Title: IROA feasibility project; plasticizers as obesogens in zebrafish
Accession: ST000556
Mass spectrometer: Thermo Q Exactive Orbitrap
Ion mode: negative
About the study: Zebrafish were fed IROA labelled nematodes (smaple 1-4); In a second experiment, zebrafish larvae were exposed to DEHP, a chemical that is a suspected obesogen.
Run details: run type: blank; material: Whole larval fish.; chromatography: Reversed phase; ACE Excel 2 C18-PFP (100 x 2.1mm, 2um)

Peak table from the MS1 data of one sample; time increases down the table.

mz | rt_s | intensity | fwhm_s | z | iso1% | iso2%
243.124 | 563 | 3.8e4 | 7 | 1 | 12 | -
112.955 | 563 | 1.7e4 | 82 | - | - | -
372.902 | 564 | 2.4e4 | 82 | - | - | -
90.998 | 564 | 2.0e4 | 1 | - | - | -
128.959 | 565 | 2.1e4 | 88 | - | - | -
85.004 | 565 | 1.1e5 | 78 | - | - | -
236.097 | 565 | 4.3e4 | 2 | 1 | 12 | -
90.998 | 565 | 2.3e4 | 1 | - | - | -
215.093 | 566 | 1.4e5 | 2 | 1 | 12 | -
283.080 | 566 | 2.4e4 | 2 | - | - | -
173.082 | 566 | 1.8e4 | 4 | - | - | -
275.149 | 566 | 1.8e4 | 2 | - | - | -
229.144 | 566 | 2.9e4 | 6 | 1 | 16 | -
379.196 | 567 | 1.8e4 | 3 | - | - | -
92.025 | 568 | 4.8e4 | 5 | - | - | -
255.086 | 568 | 1.7e4 | 7 | - | - | -
239.093 | 568 | 2.9e4 | 3 | - | - | -
259.119 | 568 | 2.3e4 | 3 | - | - | -
214.144 | 569 | 1.8e5 | 2 | 1 | 14 | -
169.087 | 569 | 3.2e4 | 7 | 1 | 7 | -
343.213 | 569 | 8.2e4 | 5 | 1 | 20 | -
273.134 | 570 | 2.4e4 | 3 | - | - | -
227.093 | 570 | 1.4e5 | 3 | 1 | 14 | -
93.008 | 570 | 3.6e4 | 11 | - | - | -
113.016 | 570 | 1.7e4 | 25 | - | - | -
211.098 | 570 | 1.7e4 | 5 | - | - | -
92.025 | 571 | 5.4e4 | 5 | - | - | -
257.103 | 571 | 4.6e4 | 3 | 1 | 17 | -
170.944 | 571 | 3.1e4 | 88 | - | - | -
193.050 | 572 | 1.7e4 | 3 | - | - | -
221.082 | 572 | 4.5e4 | 2 | 1 | 16 | -
238.931 | 573 | 3.5e4 | 87 | - | - | -
201.114 | 574 | 5.7e4 | 2 | 1 | 12 | -
189.017 | 574 | 2.3e4 | 3 | - | - | -
245.139 | 574 | 1.8e4 | 2 | - | - | -
197.963 | 574 | 3.2e4 | 85 | - | - | -
146.966 | 575 | 2.7e4 | 85 | - | - | -
92.025 | 575 | 5.3e4 | 3 | - | - | -
88.988 | 575 | 1.9e5 | 15 | - | - | -
243.124 | 576 | 7.2e4 | 3 | 1 | 17 | -
241.108 | 576 | 2.0e4 | 3 | - | - | -
335.135 | 576 | 2.2e4 | 7 | - | - | -
112.989 | 577 | 6.2e4 | 15 | - | - | -
471.148 | 577 | 3.0e4 | 3 | 1 | 24 | -
375.166 | 577 | 2.1e4 | 3 | 1 | 27 | -
78.958 | 578 | 1.8e4 | 4 | - | - | -
213.114 | 579 | 2.5e4 | 3 | - | - | -
112.979 | 579 | 2.2e4 | 6 | - | - | -
273.134 | 579 | 5.5e4 | 3 | 1 | 17 | -
452.921 | 579 | 2.0e4 | 33 | - | - | -
343.213 | 579 | 3.3e4 | 3 | 1 | 28 | -
92.928 | 580 | 2.1e4 | 62 | - | - | -
245.103 | 582 | 2.9e4 | 2 | - | - | -
227.091 | 582 | 2.0e4 | 4 | - | - | -
167.130 | 582 | 1.6e5 | 2 | - | - | -
92.025 | 582 | 5.3e4 | 7 | - | - | -
199.097 | 582 | 2.7e4 | 3 | - | - | -
235.117 | 582 | 2.0e4 | 2 | - | - | -
159.103 | 582 | 1.1e5 | 3 | 1 | 9 | -
237.113 | 582 | 9.2e4 | 3 | 1 | 17 | -
171.103 | 582 | 7.4e4 | 16 | 1 | 14 | -
189.114 | 582 | 4.1e4 | 16 | 1 | 12 | -
145.052 | 583 | 5.6e4 | 3 | - | - | -
229.144 | 583 | 2.5e4 | 3 | - | - | -
257.139 | 584 | 9.8e4 | 3 | 1 | 16 | -
225.114 | 584 | 2.0e4 | 3 | - | - | -
153.075 | 584 | 9.4e4 | 2 | - | - | -
193.090 | 584 | 3.3e4 | 3 | - | - | -
92.025 | 585 | 5.1e4 | 5 | 1 | 5 | -
144.045 | 585 | 2.8e4 | 2 | - | - | -
289.130 | 585 | 3.5e4 | 3 | 1 | 16 | -
384.936 | 586 | 2.9e4 | 81 | - | - | -
112.979 | 586 | 2.1e4 | 5 | - | - | -
309.100 | 587 | 2.8e4 | 2 | 1 | 11 | -
273.134 | 588 | 7.6e4 | 3 | 1 | 14 | -
248.960 | 588 | 1.3e5 | 87 | - | - | -
113.017 | 588 | 1.7e4 | 37 | - | - | -
379.196 | 589 | 2.0e4 | 2 | 1 | 33 | -
245.139 | 589 | 6.7e4 | 3 | 1 | 14 | -
227.129 | 590 | 2.1e4 | 7 | - | - | -
213.114 | 590 | 3.4e4 | 3 | 1 | 17 | -
83.036 | 591 | 1.9e4 | 39 | - | - | -
127.077 | 591 | 2.0e4 | 6 | - | - | -
78.958 | 591 | 1.8e4 | 18 | - | - | -
514.895 | 591 | 1.8e4 | 45 | - | - | -
223.095 | 592 | 9.9e4 | 3 | 1 | 13 | -
140.986 | 592 | 6.3e4 | 89 | - | - | -
119.947 | 592 | 3.7e4 | 85 | - | - | -
283.119 | 592 | 1.7e4 | 2 | - | - | -
257.139 | 592 | 6.2e4 | 4 | 1 | 16 | -
446.906 | 592 | 2.5e4 | 86 | - | - | -
112.989 | 593 | 6.0e4 | 3 | - | - | -
92.025 | 593 | 5.6e4 | 6 | - | - | -
129.976 | 593 | 7.6e4 | 87 | - | - | -
343.213 | 593 | 4.1e4 | 2 | 1 | 21 | -
187.134 | 594 | 4.5e4 | 2 | 1 | 12 | -
185.082 | 594 | 2.0e4 | 4 | - | - | -
94.980 | 594 | 2.1e4 | 88 | - | - | -
245.140 | 594 | 2.4e4 | 3 | - | - | -
185.118 | 594 | 2.0e4 | 2 | - | - | -
403.197 | 594 | 1.9e4 | 7 | 1 | 27 | -
104.954 | 595 | 7.8e4 | 88 | - | - | -
151.040 | 595 | 3.9e4 | 3 | - | - | -
306.918 | 595 | 3.1e4 | 69 | - | - | -
92.025 | 595 | 5.0e4 | 2 | - | - | -
228.994 | 596 | 3.2e4 | 24 | - | - | -
316.947 | 596 | 6.2e4 | 86 | - | - | -
226.027 | 597 | 1.4e5 | 4 | 1 | 9 | -
253.108 | 597 | 2.5e4 | 3 | - | - | -
271.008 | 597 | 2.3e4 | 3 | - | - | -
201.005 | 597 | 2.3e4 | 4 | - | - | -
304.082 | 597 | 3.2e4 | 2 | - | - | -
243.124 | 597 | 1.9e4 | 3 | - | - | -
199.008 | 598 | 7.3e4 | 4 | - | - | -
277.024 | 598 | 6.9e4 | 3 | 1 | 11 | -
97.059 | 598 | 3.7e4 | 3 | - | - | -
208.031 | 598 | 2.3e4 | 3 | - | - | -
213.056 | 598 | 1.9e4 | 3 | - | - | -
113.989 | 598 | 9.6e4 | 210 | - | - | -
241.108 | 598 | 5.6e4 | 3 | 1 | 14 | -
415.112 | 598 | 4.1e4 | 2 | 1 | 14 | -
273.134 | 599 | 2.9e4 | 2 | - | - | -
137.024 | 599 | 1.5e5 | 3 | 1 | 7 | -
112.979 | 599 | 2.4e4 | 2 | - | - | -
150.002 | 599 | 3.1e4 | 4 | - | - | -
155.071 | 599 | 3.0e4 | 6 | - | - | -
444.159 | 599 | 5.2e4 | 1 | - | - | -
484.081 | 599 | 3.7e4 | 1 | - | - | -
406.065 | 599 | 2.8e4 | 1 | - | - | -
364.080 | 599 | 2.0e4 | 1 | - | - | -
370.089 | 599 | 2.0e4 | 1 | - | - | -
209.085 | 599 | 1.7e4 | 2 | - | - | -
426.048 | 600 | 2.7e4 | 3 | - | - | -
135.971 | 600 | 4.1e4 | 80 | - | - | -
350.112 | 600 | 8.8e4 | 3 | - | - | -
98.996 | 600 | 5.4e4 | 2 | - | - | -
645.200 | 601 | 1.4e5 | 2 | 1 | 42 | -
651.217 | 601 | 6.8e4 | 3 | - | - | -
599.201 | 601 | 6.6e4 | 2 | - | - | -
880.320 | 601 | 1.3e5 | 2 | 1 | 56 | -
364.163 | 601 | 6.9e4 | 3 | - | - | -
245.056 | 601 | 5.0e4 | 2 | - | - | -
134.061 | 601 | 4.7e4 | 1 | - | - | -
280.608 | 601 | 1.4e5 | 2 | - | - | -
279.623 | 601 | 8.0e4 | 1 | - | - | -
400.079 | 601 | 6.7e4 | 3 | - | - | -
376.106 | 601 | 4.8e4 | 3 | - | - | -
205.743 | 601 | 1.6e5 | 1 | - | - | -
88.988 | 601 | 1.5e5 | 2 | - | - | -
326.125 | 601 | 8.7e4 | 2 | - | - | -
279.638 | 601 | 8.0e4 | 1 | - | - | -
92.007 | 601 | 9.7e4 | 147 | - | - | -
205.732 | 601 | 1.4e5 | 1 | - | - | -
365.097 | 601 | 1.4e5 | 3 | 1 | 17 | -
340.074 | 601 | 8.4e4 | 4 | - | - | -
259.155 | 601 | 3.3e4 | 2 | - | - | -
405.991 | 602 | 2.7e4 | 1 | - | - | -
478.063 | 602 | 6.4e4 | 2 | - | - | -
484.082 | 602 | 3.9e4 | 2 | - | - | -
406.065 | 602 | 3.2e4 | 2 | - | - | -
173.118 | 602 | 7.4e4 | 2 | - | - | -
93.008 | 602 | 5.4e4 | 41 | - | - | -
142.053 | 602 | 4.2e4 | 3 | - | - | -
109.041 | 602 | 4.2e4 | 49 | - | - | -
444.159 | 602 | 2.3e4 | 1 | - | - | -
145.051 | 603 | 1.8e4 | 50 | - | - | -
546.051 | 603 | 1.8e4 | 2 | - | - | -
171.103 | 603 | 9.4e4 | 3 | 1 | 11 | -
92.025 | 603 | 5.2e4 | 3 | - | - | -
209.036 | 603 | 3.8e4 | 4 | - | - | -
277.024 | 603 | 1.7e4 | 2 | - | - | -
226.027 | 603 | 1.8e4 | 5 | - | - | -
211.097 | 603 | 3.2e4 | 2 | - | - | -
243.160 | 603 | 3.2e4 | 3 | - | - | -
186.041 | 604 | 6.3e4 | 2 | 1 | 8 | -
260.113 | 604 | 5.8e4 | 2 | 1 | 12 | -
87.008 | 604 | 3.1e4 | 51 | - | - | -
160.976 | 604 | 1.8e4 | 50 | - | - | -
347.244 | 604 | 8.7e4 | 2 | 1 | 22 | -
215.128 | 604 | 2.5e4 | 2 | - | - | -
83.036 | 604 | 2.2e4 | 23 | - | - | -
83.024 | 605 | 1.1e5 | 7 | 1 | 5 | -
158.979 | 605 | 9.7e4 | 52 | - | - | -
78.958 | 605 | 1.7e4 | 6 | - | - | -
164.957 | 605 | 6.3e4 | 51 | - | - | -
176.960 | 605 | 3.3e4 | 50 | - | - | -
176.952 | 605 | 1.8e4 | 50 | - | - | -
84.990 | 605 | 1.8e4 | 50 | - | - | -
113.016 | 605 | 1.7e4 | 18 | - | - | -
300.901 | 605 | 1.7e4 | 49 | - | - | -
361.140 | 606 | 1.6e5 | 2 | 1 | 19 | 5
304.914 | 606 | 4.8e4 | 49 | - | - | -
198.936 | 606 | 2.4e4 | 38 | - | - | -
249.022 | 606 | 2.3e4 | 2 | - | - | -
175.959 | 606 | 8.5e4 | 51 | - | - | -
92.025 | 606 | 3.8e4 | 3 | - | - | -
178.949 | 607 | 5.7e4 | 52 | - | - | -
112.989 | 608 | 5.4e4 | 2 | - | - | -
164.927 | 609 | 1.6e5 | 50 | - | - | -
143.035 | 609 | 6.8e4 | 3 | 1 | 6 | -
166.924 | 609 | 5.3e4 | 50 | - | - | -
260.113 | 609 | 3.8e4 | 3 | - | - | -
186.041 | 609 | 4.8e4 | 2 | - | - | -
257.139 | 609 | 3.8e4 | 3 | 1 | 16 | -
251.096 | 610 | 7.0e4 | 2 | 1 | 14 | -
227.129 | 610 | 2.0e4 | 4 | - | - | -
273.134 | 610 | 2.0e4 | 3 | - | - | -
92.025 | 610 | 4.8e4 | 12 | - | - | -
146.961 | 613 | 1.2e5 | 52 | - | - | -
533.130 | 613 | 2.1e4 | 2 | 1 | 27 | -
113.989 | 614 | 9.5e4 | 84 | - | - | -
187.097 | 614 | 2.9e4 | 5 | - | - | -
231.931 | 614 | 1.9e4 | 50 | 1 | 14 | -
215.128 | 614 | 1.6e5 | 2 | 1 | 13 | -
88.988 | 614 | 6.2e4 | 3 | - | - | -
237.111 | 614 | 1.7e4 | 3 | - | - | -
239.093 | 615 | 3.8e4 | 3 | 1 | 18 | -
112.953 | 615 | 1.8e4 | 49 | - | - | -
347.244 | 615 | 7.1e4 | 2 | 1 | 20 | -
112.989 | 615 | 6.3e4 | 6 | - | - | -
243.124 | 615 | 2.1e4 | 3 | - | - | -
171.103 | 615 | 1.8e4 | 6 | - | - | -
181.087 | 615 | 2.9e4 | 5 | - | - | -
271.154 | 616 | 2.0e4 | 5 | - | - | -
169.087 | 616 | 1.9e4 | 3 | - | - | -
159.102 | 616 | 1.7e4 | 7 | - | - | -
213.114 | 617 | 3.0e4 | 3 | 1 | 10 | -
138.019 | 617 | 1.7e5 | 5 | 1 | 7 | -
83.024 | 617 | 1.1e5 | 61 | - | - | -
155.071 | 617 | 3.3e4 | 6 | 1 | 9 | -
181.001 | 617 | 1.7e4 | 7 | - | - | -
241.108 | 618 | 2.0e4 | 3 | - | - | -
319.131 | 618 | 7.9e4 | 2 | 1 | 22 | -
245.056 | 618 | 2.2e4 | 2 | - | - | -
310.930 | 618 | 7.1e4 | 49 | - | - | -
264.012 | 618 | 6.3e4 | 8 | 1 | 12 | -
281.002 | 618 | 2.3e4 | 8 | - | - | -
180.030 | 619 | 3.0e4 | 9 | - | - | -
215.128 | 619 | 4.7e4 | 2 | 1 | 11 | -
211.134 | 619 | 1.7e4 | 3 | - | - | -
243.124 | 619 | 3.0e4 | 3 | 1 | 16 | -
92.007 | 619 | 8.0e4 | 8 | - | - | -
294.843 | 620 | 4.0e4 | 3 | 1 | 5 | 59
232.914 | 620 | 3.0e4 | 50 | - | - | -
292.846 | 620 | 1.7e4 | 3 | - | - | -
89.024 | 620 | 2.6e4 | 36 | - | - | -
273.171 | 621 | 3.4e4 | 2 | 1 | 19 | -
92.025 | 622 | 4.1e4 | 3 | - | - | -
225.113 | 622 | 3.0e4 | 3 | 1 | 17 | -
443.154 | 623 | 2.3e4 | 2 | 1 | 25 | -
449.277 | 624 | 5.4e4 | 2 | 1 | 31 | -
112.955 | 624 | 1.7e4 | 34 | - | - | -
283.119 | 625 | 3.2e4 | 3 | 1 | 19 | -
112.989 | 625 | 6.2e4 | 8 | - | - | -
201.114 | 625 | 2.0e4 | 3 | - | - | -
211.098 | 625 | 1.1e5 | 2 | 1 | 14 | -
114.990 | 625 | 4.0e4 | 83 | - | - | -
259.155 | 625 | 1.7e4 | 3 | - | - | -
92.025 | 626 | 4.0e4 | 3 | - | - | -
112.998 | 626 | 8.0e4 | 50 | 1 | 3 | -
197.963 | 626 | 3.4e4 | 33 | - | - | -
237.111 | 627 | 7.4e4 | 2 | 1 | 10 | -
180.900 | 627 | 1.8e4 | 50 | - | - | -
439.247 | 629 | 4.5e4 | 2 | 1 | 25 | 37
449.277 | 629 | 1.9e5 | 2 | 1 | 26 | 5
92.025 | 629 | 4.1e4 | 5 | - | - | -
287.151 | 629 | 6.2e4 | 2 | 1 | 16 | -
227.129 | 629 | 3.1e4 | 3 | - | - | -
171.103 | 631 | 6.0e4 | 3 | 1 | 14 | -
363.120 | 632 | 5.7e4 | 2 | 1 | 14 | -
329.233 | 632 | 3.3e4 | 3 | 1 | 22 | -
83.036 | 633 | 2.0e4 | 13 | - | - | -
180.079 | 633 | 2.3e4 | 4 | - | - | -
253.144 | 633 | 1.9e4 | 3 | - | - | -
417.214 | 633 | 2.1e4 | 3 | 1 | 15 | -
236.018 | 633 | 1.9e4 | 8 | - | - | -
173.118 | 634 | 9.6e4 | 3 | 1 | 12 | -
153.007 | 634 | 2.8e4 | 7 | - | - | -
255.160 | 634 | 2.8e4 | 2 | 1 | 19 | -
211.098 | 634 | 2.2e4 | 3 | - | - | -
310.164 | 635 | 1.6e5 | 2 | 1 | 16 | -
92.025 | 635 | 3.8e4 | 3 | - | - | -
92.928 | 635 | 2.1e4 | 50 | - | - | -
372.135 | 635 | 1.9e4 | 2 | - | - | -
112.989 | 635 | 6.7e4 | 6 | - | - | -
278.153 | 635 | 2.8e4 | 2 | 1 | 8 | 27
378.151 | 635 | 2.3e4 | 2 | - | - | -
127.015 | 635 | 2.1e4 | 50 | - | - | -
300.135 | 635 | 2.0e4 | 2 | - | - | -
271.154 | 635 | 1.9e4 | 3 | 1 | 11 | -
113.019 | 635 | 1.7e4 | 25 | - | - | -
180.973 | 636 | 1.9e5 | 50 | - | - | -
335.124 | 636 | 1.1e5 | 2 | 1 | 18 | -
439.247 | 636 | 4.0e4 | 2 | 1 | 24 | 36
210.040 | 636 | 7.4e4 | 4 | - | - | -
92.007 | 637 | 8.5e4 | 16 | - | - | -
92.025 | 638 | 3.9e4 | 3 | - | - | -
113.017 | 638 | 1.8e4 | 35 | - | - | -
169.087 | 639 | 7.2e4 | 3 | 1 | 12 | -
267.086 | 639 | 2.3e4 | 3 | 1 | 10 | -
112.989 | 639 | 6.2e4 | 4 | - | - | -
298.138 | 639 | 2.1e4 | 2 | - | - | -
446.907 | 640 | 2.4e4 | 49 | - | - | -
368.888 | 640 | 1.9e4 | 49 | - | - | -
335.124 | 641 | 1.1e5 | 2 | 1 | 19 | 3
287.150 | 641 | 1.8e4 | 3 | - | - | -
271.154 | 641 | 2.8e4 | 3 | 1 | 18 | -
92.025 | 641 | 4.5e4 | 2 | - | - | -
128.959 | 642 | 2.3e4 | 50 | - | - | -
83.036 | 642 | 2.1e4 | 14 | - | - | -
248.960 | 643 | 1.5e5 | 50 | - | - | -
141.092 | 643 | 2.5e4 | 3 | - | - | -
329.233 | 643 | 2.1e4 | 3 | 1 | 13 | -
403.197 | 643 | 3.5e4 | 3 | - | - | -
393.168 | 643 | 1.9e4 | 3 | - | - | -
258.916 | 643 | 1.9e4 | 50 | - | - | -
112.979 | 643 | 2.6e4 | 3 | - | - | -
229.144 | 643 | 2.6e4 | 3 | - | - | -
316.947 | 644 | 7.3e4 | 49 | - | - | -
378.919 | 644 | 4.7e4 | 49 | - | - | -
82.971 | 644 | 1.8e4 | 22 | - | - | -
357.192 | 644 | 1.8e4 | 4 | - | - | -
112.989 | 644 | 6.1e4 | 4 | - | - | -
285.170 | 644 | 2.3e4 | 3 | 1 | 12 | -
92.025 | 645 | 4.2e4 | 5 | - | - | -
227.129 | 645 | 4.1e4 | 2 | 1 | 14 | -
514.895 | 645 | 1.8e4 | 48 | - | - | -
374.907 | 645 | 1.7e4 | 48 | - | - | -
241.145 | 646 | 5.9e4 | 3 | 1 | 15 | -
306.919 | 646 | 3.5e4 | 48 | - | - | -
225.150 | 646 | 6.3e4 | 3 | 1 | 22 | -
170.944 | 647 | 3.2e4 | 50 | - | - | -
112.998 | 647 | 7.1e4 | 22 | - | - | -
165.056 | 647 | 3.0e4 | 2 | - | - | -
104.954 | 647 | 8.1e4 | 50 | - | - | -
238.931 | 647 | 4.1e4 | 49 | - | - | -
223.097 | 647 | 1.8e4 | 3 | - | - | -
92.007 | 648 | 7.5e4 | 2 | - | - | -
229.144 | 648 | 3.1e4 | 3 | - | - | -
119.947 | 649 | 3.9e4 | 50 | - | - | -
384.936 | 649 | 3.4e4 | 49 | - | - | -
452.921 | 650 | 2.4e4 | 49 | - | - | -
129.976 | 650 | 8.8e4 | 50 | - | - | -
90.998 | 650 | 2.4e4 | 4 | - | - | -
169.087 | 651 | 4.3e4 | 3 | 1 | 11 | -
92.025 | 651 | 3.9e4 | 3 | - | - | -
146.966 | 651 | 3.7e4 | 35 | - | - | -
239.129 | 651 | 1.7e4 | 4 | - | - | -
489.105 | 651 | 1.9e4 | 2 | - | - | -
78.958 | 652 | 1.7e4 | 2 | - | - | -
114.019 | 652 | 1.7e4 | 83 | - | - | -
314.184 | 652 | 4.2e4 | 3 | - | - | -
336.153 | 652 | 1.7e4 | 3 | - | - | -
401.132 | 653 | 6.5e4 | 2 | - | - | -
376.070 | 653 | 3.1e4 | 3 | - | - | -
541.229 | 653 | 2.1e4 | 2 | - | - | -
157.064 | 653 | 1.8e5 | 2 | - | - | -
84.081 | 653 | 1.2e5 | 2 | - | - | -
276.145 | 653 | 8.7e4 | 2 | 1 | 12 | -
619.243 | 653 | 3.3e4 | 2 | - | - | -
369.122 | 653 | 1.9e4 | 2 | - | - | -
551.255 | 653 | 1.3e5 | 2 | 1 | 25 | -
736.402 | 653 | 1.2e5 | 2 | 1 | 40 | -
326.127 | 653 | 7.2e4 | 3 | - | - | -
564.292 | 653 | 6.3e4 | 2 | 1 | 37 | -
98.995 | 653 | 4.4e4 | 2 | - | - | -
545.240 | 653 | 4.0e4 | 2 | - | - | -
93.008 | 653 | 3.8e4 | 12 | - | - | -
356.087 | 653 | 3.6e4 | 3 | - | - | -
730.383 | 653 | 2.3e4 | 1 | - | - | -
356.014 | 653 | 2.2e4 | 2 | - | - | -
350.068 | 653 | 2.0e4 | 2 | - | - | -
130.087 | 653 | 1.7e4 | 2 | - | - | -
266.116 | 653 | 9.6e4 | 2 | - | - | -
155.861 | 653 | 7.7e4 | 2 | - | - | -
328.116 | 653 | 7.4e4 | 2 | 1 | 11 | -
230.503 | 653 | 3.7e4 | 2 | - | - | -
268.114 | 653 | 3.2e4 | 2 | - | - | -
586.274 | 653 | 3.1e4 | 2 | - | - | -
285.126 | 653 | 2.9e4 | 11 | - | - | -
229.771 | 653 | 2.7e4 | 2 | - | - | -
804.383 | 653 | 2.6e4 | 2 | 1 | 36 | -
219.893 | 653 | 2.5e4 | 5 | - | - | -
314.101 | 653 | 2.1e4 | 3 | - | - | -
156.269 | 653 | 1.2e5 | 2 | - | - | -
431.228 | 653 | 3.4e4 | 2 | - | - | -
350.099 | 653 | 3.2e4 | 2 | - | - | -
315.117 | 654 | 1.7e5 | 4 | 1 | 17 | -
428.086 | 654 | 6.5e4 | 4 | - | - | -
434.101 | 654 | 6.1e4 | 4 | 1 | 20 | -
496.073 | 654 | 2.3e4 | 2 | - | - | -
233.147 | 654 | 2.0e4 | 2 | - | - | -
613.226 | 654 | 1.9e4 | 2 | - | - | -
344.119 | 654 | 1.8e4 | 2 | - | - | -
502.090 | 654 | 2.4e4 | 2 | - | - | -
91.027 | 654 | 1.7e4 | 60 | - | - | -
88.988 | 654 | 3.1e4 | 1 | - | - | -
489.105 | 654 | 1.9e4 | 2 | - | - | -
187.134 | 655 | 2.8e4 | 3 | - | - | -
112.979 | 655 | 2.4e4 | 1 | - | - | -
